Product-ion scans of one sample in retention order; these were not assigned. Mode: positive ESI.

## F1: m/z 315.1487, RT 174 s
strong (>30%): 315.1493
medium (5-30%): 123.0827 137.0398 281.0766 282.0802 297.1407 313.1335
weak (<5%): 100.0705 110.0506 125.0375 129.0614 148.9612 153.0973 159.8979 164.0981 269.0657 273.0952 279.1221 290.0085 295.1242 298.0728 298.1315

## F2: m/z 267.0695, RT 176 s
strong (>30%): 90.9453 97.0383 105.9119 107.0489 119.0343 120.0355 121.0422 129.0627 132.9659 137.0408 139.0726 147.0490 149.9803 150.0771 152.0262 240.0348 251.0870
medium (5-30%): 93.0497 103.0494 108.0389

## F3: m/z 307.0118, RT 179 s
strong (>30%): 95.0814 96.0722 100.0747 105.0681 108.0506 109.9676 110.0401 122.0336 127.0337 155.0703 262.2479 279.9960 288.0931 290.0727 291.0391 293.0628 305.0182 305.1596
medium (5-30%): 149.0089 186.8913 284.1720 295.8736

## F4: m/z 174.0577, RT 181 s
strong (>30%): 102.0440 103.0490 128.0475 129.0539 130.0610 146.0529
medium (5-30%): 89.0356 91.0482 104.0583 117.0548 118.0587 131.0657 174.0565
weak (<5%): 90.0413 92.0503 94.0661 101.0327 110.0206 116.0459 119.0608 126.9771 157.0478

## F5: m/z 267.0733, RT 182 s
strong (>30%): 141.9708 265.0638
medium (5-30%): 122.0591 165.9062 216.0125 216.1808 220.7679 221.0300

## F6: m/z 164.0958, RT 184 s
strong (>30%): 105.0671 120.0361 121.0477 164.0931
medium (5-30%): 50.0381 93.0224 94.0293 96.0549 97.0197 102.0404 103.0399 104.0671 106.0706 107.0481 117.0516 118.0327 119.0321 122.0509 123.0735

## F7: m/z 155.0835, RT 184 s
strong (>30%): 99.0813 99.8927 107.0644 110.0984 127.0843
medium (5-30%): 95.0665 97.9980 98.9931

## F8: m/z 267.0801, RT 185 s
strong (>30%): 87.9042 106.0524 108.0701 109.9611 110.0216 115.0370 119.0295 122.0630 124.0717 134.0312 134.9988 136.0595 156.9525 157.9854
medium (5-30%): 109.0978 125.0175 170.0773 187.0943

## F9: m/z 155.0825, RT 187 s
strong (>30%): 95.0535 98.0490 127.0818
medium (5-30%): 99.0921 108.0695 137.0249

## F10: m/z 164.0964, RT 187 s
strong (>30%): 92.0196 93.0419 105.0701 106.0630 109.0554 120.0429 121.0511 122.0587 123.0583
medium (5-30%): 91.0507 94.0326 95.0565 95.8847 103.0537 107.0296 108.0398 111.0020 121.1350 133.0346 135.0685 151.8673 162.0907

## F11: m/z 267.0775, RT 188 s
strong (>30%): 105.0678 267.0760
medium (5-30%): 91.0526 94.0320 97.0425 108.0698 111.0381 126.0692 134.0677 143.9735 144.0793 151.9577 158.9917
weak (<5%): 93.0551 98.8557 113.8755

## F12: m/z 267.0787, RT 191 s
strong (>30%): 98.0302 109.0467 115.0496 118.0627 123.0691 137.0477 138.0383 169.0686 197.9070
medium (5-30%): 148.9273

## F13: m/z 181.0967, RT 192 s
strong (>30%): 94.0352 97.9665 110.0585 110.9919 115.0448 117.0565 122.0662 123.0453
medium (5-30%): 96.0152 108.0626 124.1212 129.8555

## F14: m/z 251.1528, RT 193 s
strong (>30%): 93.0388 110.0736 120.0429
medium (5-30%): 90.8976 91.0453 94.0054 95.0520 97.0137 106.0681 107.0521 108.0561 111.0673 113.0974 115.9882 119.0347 123.0575 124.0351 125.0681 130.0823 143.9667 150.0779 249.1058

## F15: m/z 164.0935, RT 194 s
strong (>30%): 94.0350 103.0501 105.0697 106.0748 108.0412 119.0312 120.0355 121.0479 164.0967
medium (5-30%): 93.0310 96.0526 109.0360 122.0567 123.0726 138.0950 148.0833 152.0255 162.0785
weak (<5%): 104.9525 109.1077 127.0861

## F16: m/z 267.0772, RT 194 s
strong (>30%): 110.0633 112.0461 120.0368 128.0718 136.0531 137.0391 234.0855

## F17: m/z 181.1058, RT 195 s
strong (>30%): 91.0510 95.0373 97.9601 103.0529 105.0472 106.0570 107.0423 108.0572 113.0477 121.0577 125.0647
medium (5-30%): 61.8891 111.0852 118.0305 134.1052 136.9599 143.8132 150.0076

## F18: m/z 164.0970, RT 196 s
strong (>30%): 105.0641 108.0410 120.0414 121.0498 122.0617 164.0967
medium (5-30%): 92.0185 93.0291 94.0415 95.0367 96.0737 106.0483 107.0274 109.0288 117.0497 123.0582 123.1033 150.1074 153.0335
weak (<5%): 57.0747 104.9629 105.9821

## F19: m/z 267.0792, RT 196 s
strong (>30%): 267.0797
medium (5-30%): 107.0400 109.0736 109.9764 113.0178 121.0709 131.0404 133.0673 155.9850 235.0588 253.7983 265.0983
weak (<5%): 161.1661

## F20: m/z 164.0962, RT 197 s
strong (>30%): 94.0305 105.0717 120.0453 122.0873
medium (5-30%): 78.9673 95.0599 96.0540 103.0455 106.0767 107.0229 107.0655 108.0548 109.0505 119.0376 121.0470 135.0593
weak (<5%): 120.9685 121.9745

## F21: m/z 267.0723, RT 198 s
strong (>30%): 104.0479 105.0365 107.0749 112.0304 119.0414 119.9315 123.0405 124.0663 126.0445 134.9585 138.9547 144.0760 147.0296 189.0938 253.0886 265.0598

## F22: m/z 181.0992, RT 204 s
strong (>30%): 91.0530 96.9852 97.9704 104.9253 105.0372 110.0862 113.9606 118.0628 120.0823 122.0513 125.0658 131.0636 153.1094 162.0861
medium (5-30%): 97.0580 131.9767 154.0974

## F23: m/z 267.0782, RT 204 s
strong (>30%): 109.1141 124.0760 267.0742
medium (5-30%): 75.0660 95.0786 96.0134 101.0543 110.0318 112.0084 113.0339 113.1110 122.0710 134.9504 144.0205 148.0640 163.1044 194.0164 265.0588
weak (<5%): 95.0228

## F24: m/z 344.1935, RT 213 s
strong (>30%): 100.1077
medium (5-30%): 98.0902 101.1086 106.0618 108.0626 124.0794 125.0891 133.9494 134.0558 144.0339 245.0768 247.1780 277.0311 281.1521 299.0157 303.0169 317.0190 325.1039 325.1878 327.1379 341.2618 342.2563

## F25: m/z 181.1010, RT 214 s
strong (>30%): 92.0580 95.0365 107.0645 122.0468 125.0754 127.0569 130.0561 132.0654 152.1097
medium (5-30%): 109.0965 124.1451

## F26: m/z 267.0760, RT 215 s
strong (>30%): 267.0745
medium (5-30%): 107.0475 110.0508 111.0864 113.0285 115.0309 119.0532 121.0752 124.0685 126.0290 130.0571 133.0469 138.0647 145.0461 146.0603 161.8396 265.2005
weak (<5%): 106.0451 126.9495 265.0497

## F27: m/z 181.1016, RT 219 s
strong (>30%): 92.0433 93.0520 97.0766 98.0562 119.0547 120.0492 121.0634 122.0634 125.0818 133.0763 138.0458 181.0981

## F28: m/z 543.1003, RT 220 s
strong (>30%): 267.0652 297.1105 298.1186 299.0111 302.1060 317.0193 543.0923
medium (5-30%): 108.0756 135.0471 285.0678 299.1347 300.1021 301.1691 303.1075 309.0565 334.0266 340.0304 399.0070 415.0969 452.0818 479.1009 541.1107

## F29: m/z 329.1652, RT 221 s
strong (>30%): 329.1663
medium (5-30%): 96.0408 97.0608 98.9766 105.0612 109.0788 110.0589 111.0993 113.0341 121.0526 144.0432 146.9612 280.0923 283.1508 284.1541 286.0766 294.0994 319.0637 324.0683 327.1519
weak (<5%): 272.1549 312.1280

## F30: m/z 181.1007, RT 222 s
strong (>30%): 97.0731 98.0565 108.0771 110.0593 111.0401 121.0842 122.0700 125.0681 126.0712 132.9530 139.0011 145.0731
medium (5-30%): 95.0628 105.9483 120.0631

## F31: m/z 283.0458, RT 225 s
strong (>30%): 89.9280 118.0620 120.8549 124.0427 150.0657 166.1415 170.0450 187.9229 254.1603 257.9440 263.2862 281.0922
medium (5-30%): 94.0457 120.0579 129.9716 262.2380

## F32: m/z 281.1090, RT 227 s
strong (>30%): 123.0766
medium (5-30%): 95.0554 96.0497 98.0881 108.0736 124.0796 133.8453 144.0471 155.0163 164.0856 251.1201 252.0760 265.0928 279.0859

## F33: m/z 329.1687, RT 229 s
strong (>30%): 329.1722
medium (5-30%): 96.0408 109.0715 123.0878
weak (<5%): 97.0710 110.0229 117.0716 148.0406 257.0878 258.0595 258.9690 267.1614 275.0423 282.0880 283.1900 286.2068 298.1013 304.0332 309.1449 312.1857 313.1000 327.1366

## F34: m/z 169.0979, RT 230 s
strong (>30%): 87.9549 96.0734 98.0557 107.0654 108.0615 121.0718
medium (5-30%): 97.9878 109.0708 110.0759 111.0908 142.0789

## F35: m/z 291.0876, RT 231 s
strong (>30%): 111.0559 122.0539 126.0906 259.0539 275.0160 289.1221
medium (5-30%): 105.0201 116.0599 121.0318 122.8556 130.9254 275.7396

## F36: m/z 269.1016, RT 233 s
strong (>30%): 96.0379 97.0236 124.0818 267.0724
medium (5-30%): 95.0741 98.0005 98.9816 100.0778 101.0190 101.0613 104.0965 107.0814 110.0550 122.0598 123.0873 124.8545 128.0136 138.0626 188.0696 266.8015

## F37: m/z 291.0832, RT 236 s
strong (>30%): 91.0490 104.0408 108.0373 109.0309 122.0583 123.0652 126.0488 133.9727 136.0886 172.0685 261.1240 275.0702 276.0668 289.1217
medium (5-30%): 112.0652 143.9427 228.8302 259.1270

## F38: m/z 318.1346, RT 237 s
strong (>30%): 318.1369
medium (5-30%): 111.0745 144.0488 300.0975 302.0974 315.1086
weak (<5%): 89.0557 93.0402 94.0245 99.0661 112.0381 113.0327 126.0296 130.0642 132.9897 159.0640 214.1042 271.1027 273.0491 288.0774 301.1179 316.1436

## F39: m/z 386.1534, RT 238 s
strong (>30%): 314.0945 386.1510
medium (5-30%): 105.0412 117.0676 137.0415 138.0858 247.1114 272.0854 274.0692 296.0793 303.0782 313.0792 315.1237 319.0623 322.0516 323.0418 326.9835 359.1197 367.0987 367.2335 370.1120 371.3366

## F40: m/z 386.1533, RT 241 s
strong (>30%): 314.0957 386.1566
medium (5-30%): 138.0656 139.0768 296.0682 315.1015 317.0359 319.0326 368.1586
weak (<5%): 97.0371 101.0529 108.0671 118.0971 140.0264 255.0869 281.0891 295.2163 314.2450 315.9741 322.0645 324.9102 384.1685

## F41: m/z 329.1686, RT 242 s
strong (>30%): 329.1656
medium (5-30%): 109.0740 123.0839 311.1571
weak (<5%): 94.0621 96.0354 110.0659 111.0937 114.0533 117.0629 121.0830 135.0619 160.0727 221.2824 267.1696 272.1077 282.1545 293.1270 303.0557 308.9936 312.1490 327.1317

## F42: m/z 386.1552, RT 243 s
strong (>30%): 314.0946 386.1496
medium (5-30%): 138.0634 254.0685 296.1056 315.0948 319.0380
weak (<5%): 84.0488 95.0762 113.9586 121.0590 123.0706 150.0689 272.0700 289.1588 300.0460 316.0346 325.0377 342.0467 344.1181 347.0201 384.1720

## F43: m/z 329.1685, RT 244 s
strong (>30%): 329.1673
medium (5-30%): 109.0735 311.1597
weak (<5%): 97.0742 98.0528 100.0727 111.0900 114.0476 123.0869 132.0871 134.0698 256.0941 259.1477 265.0620 267.1749 271.1037 286.0514 287.0488 288.0410 289.1303 312.1551 327.1288

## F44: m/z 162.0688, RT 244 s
strong (>30%): 105.0639 120.0533
medium (5-30%): 92.0452 93.0340 103.0475 107.0387 115.0627 117.0655 121.0530 144.0463
weak (<5%): 95.9215 104.9767 125.8621 136.0416

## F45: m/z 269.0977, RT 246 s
strong (>30%): 269.0952
medium (5-30%): 95.0790 96.0352 97.0409 105.0993 116.0564 124.0724 126.0497 169.9570 250.7656 250.9812 252.0591
weak (<5%): 91.9899

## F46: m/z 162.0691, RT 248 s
strong (>30%): 105.0733 120.0542
medium (5-30%): 47.9479 93.0381 103.0561 104.0446 118.0407 121.0692 142.0619
weak (<5%): 104.9556 120.9654 123.1043 135.0617

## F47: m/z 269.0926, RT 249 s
strong (>30%): 93.0690 97.0260 101.0551 103.0309 105.0666 106.0722 121.0229 123.0403 130.0546 136.0585 146.9527 148.0596 155.0835 254.0628 267.1133
medium (5-30%): 96.1106 134.8904 220.1757

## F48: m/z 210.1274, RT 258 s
strong (>30%): 97.0317 110.0704 115.0550 138.0636
medium (5-30%): 91.0494 94.0316 98.0502 102.0462 105.0331 106.0291 108.0618 109.0701 111.0720 113.0642 121.0693 134.0666 135.0554 139.0721 146.0806 152.1040 169.0785
weak (<5%): 93.0505

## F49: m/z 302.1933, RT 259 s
strong (>30%): 102.0892 302.1896
medium (5-30%): 95.0456 96.0797 103.0902 112.0320 120.0778 121.0943 123.1030 124.0339 130.0565 138.0875 147.0943 193.2380 267.0902 270.0798 272.1483 283.1142 284.1313 286.0760 299.7984
weak (<5%): 114.1066

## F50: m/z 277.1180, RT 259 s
strong (>30%): 107.0492 136.0789
medium (5-30%): 91.0561 94.9993 96.0617 97.0059 106.0674 108.0722 112.0322 121.0471 123.0610 131.0774 137.0427 140.0804 155.0666 257.9898 261.1219 261.2224 275.1109
weak (<5%): 106.9396 118.0000 131.1546

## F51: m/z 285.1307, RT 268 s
strong (>30%): 110.0663
medium (5-30%): 93.0444 95.0514 96.0469 103.0505 104.0437 109.0503 109.1037 111.0544 119.0799 120.0773 121.0758 130.0598 144.0685 152.0721 166.0676 257.1323 258.1664 267.1219 268.1497 269.1477 283.1681

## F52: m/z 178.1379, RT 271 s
strong (>30%): 91.0481 94.0591 103.0492 104.0522 105.0711 106.0782 108.0683 115.0161 117.0519 121.0722 122.0807 130.0623 131.0991 178.1410
medium (5-30%): 86.9255 93.0532 100.0660 109.0627 110.0550 115.0682 119.0413 132.0466

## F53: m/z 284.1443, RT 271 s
strong (>30%): 110.0618 130.0582 284.1447
medium (5-30%): 93.0392 103.0473 106.0759 109.0535 111.0650 112.0377 113.0338 117.0790 123.0400 126.0458 127.0540 131.0668 133.0518 159.0720 257.1296 266.0795 267.1317 268.1068 282.0900

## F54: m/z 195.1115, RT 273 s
strong (>30%): 98.0554
medium (5-30%): 93.0483 99.0552 105.0841 106.9369 107.0585 110.0572 115.0530 125.0594 133.9995

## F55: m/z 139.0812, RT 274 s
strong (>30%): 108.0697 109.0755 121.0788
medium (5-30%): 93.0562 94.0462 95.0659 105.0390 107.0538 111.0545 119.0622 123.0634 139.0819
weak (<5%): 100.0607 108.9384 109.9045 109.9705 122.0737 127.8417

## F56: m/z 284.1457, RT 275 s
strong (>30%): 110.0633 284.1433
medium (5-30%): 95.0515 103.0477 107.0675 109.0742 120.0460 122.0732 128.0383 130.0626 257.1494 265.0546 266.1382 267.1571
weak (<5%): 96.0410 108.0391 115.0837 126.0794 132.0853 148.0703 158.0561 269.1176

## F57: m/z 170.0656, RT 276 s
strong (>30%): 97.0039 108.0470 129.0596 139.0477 140.0295 168.0638
medium (5-30%): 109.0585 112.0342

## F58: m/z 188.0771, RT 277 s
strong (>30%): 97.0052 99.0214 106.0682 107.0721 138.0350 139.0419 140.0498
medium (5-30%): 91.0454 98.0123 100.0267 111.0190 112.0211 141.0535 152.0612 170.0627 172.0547
weak (<5%): 94.0609 110.0638 113.0450 125.0414 131.0677 171.0595

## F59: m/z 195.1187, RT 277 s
strong (>30%): 98.0588
medium (5-30%): 95.0494 97.0075 99.0597 105.0484 106.0654 117.0573 118.0505 121.0703 123.0796 125.0679 132.1120 133.0776 133.9359 146.0806 157.0035
weak (<5%): 105.8850 106.9939 107.0778 109.0490 111.0839 126.0346

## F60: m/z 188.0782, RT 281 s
strong (>30%): 97.0053 99.0208 106.0655 107.0696 138.0340 139.0463 140.0498 170.0620
medium (5-30%): 94.0599 98.0067 100.0261 104.0443 105.0517 108.0779 112.0200 113.0281 152.0516 171.0692
weak (<5%): 91.0514 93.0557 141.0560 144.0630

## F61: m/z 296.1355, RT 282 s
strong (>30%): 107.0849 109.0691 110.1178 115.9563 119.0328 120.0386 121.0463 123.0702 131.0751 136.0494 137.0429 143.0139 147.0860 164.0932 233.1093 258.0655 276.1455 278.1079 279.1318
medium (5-30%): 97.9663 122.0660 162.8098

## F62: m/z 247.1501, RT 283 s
strong (>30%): 104.0457 115.0526 117.0544 132.0518
medium (5-30%): 90.0416 96.0421 103.0457 107.0447 116.0490 118.0601 128.0527 130.0621 131.0905 133.0586 137.0512 142.0649 160.0846 229.1348 230.1546 247.1475
weak (<5%): 105.0492 111.0756

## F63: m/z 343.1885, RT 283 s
strong (>30%): 96.0431 97.0307 99.0384 108.0519 109.0710 110.0560 113.0486 116.0492 118.0568 122.0638 130.0667 133.0432 150.0770 155.0775 254.0581 271.0847 307.0657 324.1549 325.1668 326.1561 327.1307 341.2437

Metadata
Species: Bacteria (unidentified marine isolate)
Instrument: micrOTOF-Q II
Method: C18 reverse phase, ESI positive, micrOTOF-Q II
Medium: A1 liquid medium
Insecticidal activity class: C
Material: bacterial culture extract
Extract: ethyl acetate
Title: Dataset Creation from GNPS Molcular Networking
